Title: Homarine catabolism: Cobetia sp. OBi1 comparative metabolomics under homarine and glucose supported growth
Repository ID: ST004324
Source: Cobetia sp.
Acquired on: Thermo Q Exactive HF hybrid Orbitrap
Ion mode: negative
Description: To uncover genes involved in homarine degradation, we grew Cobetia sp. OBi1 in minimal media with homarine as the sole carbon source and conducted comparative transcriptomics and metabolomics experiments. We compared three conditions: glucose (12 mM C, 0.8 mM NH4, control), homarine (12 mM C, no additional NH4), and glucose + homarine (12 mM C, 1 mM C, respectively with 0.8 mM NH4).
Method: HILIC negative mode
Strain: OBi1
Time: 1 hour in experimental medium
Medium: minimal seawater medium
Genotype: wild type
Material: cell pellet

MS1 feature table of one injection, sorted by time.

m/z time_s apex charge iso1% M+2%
181.991 126 5.4e4 - - -
63.961 126 4.6e4 - - -
265.157 126 3.8e4 - - -
206.046 126 3.7e4 - - -
101.034 126 3.3e4 - - -
241.217 127 4.5e4 - - -
157.007 127 3.4e4 - - -
81.045 128 2.0e5 - - -
66.008 128 1.6e5 - - -
93.008 128 9.2e4 - - -
61.027 128 7.6e4 - - -
161.082 128 6.8e4 - - -
161.046 128 4.6e4 - - -
146.035 128 4.5e4 - - -
148.070 128 4.4e4 - - -
110.024 128 3.5e4 - - -
269.249 128 3.3e4 - - -
96.019 128 3.0e4 - - -
112.003 128 2.9e4 - - -
145.051 129 2.8e5 - - -
110.035 129 2.6e5 - - -
136.051 129 2.2e5 - - -
157.086 129 2.2e5 - - -
130.040 129 1.8e5 - - -
148.051 129 1.8e5 - - -
163.062 129 1.7e5 - - -
173.117 129 1.7e5 - - -
133.051 129 1.7e5 - - -
159.029 129 1.6e5 - - -
124.050 129 1.5e5 - - -
122.035 129 1.5e5 - - -
186.078 129 1.4e5 - - -
118.040 129 1.3e5 - - -
150.066 129 1.3e5 - - -
159.067 129 1.2e5 - - -
147.067 129 1.1e5 - - -
138.066 129 1.1e5 - - -
96.056 129 1.1e5 - - -
90.009 129 1.0e5 - - -
173.082 129 9.7e4 - - -
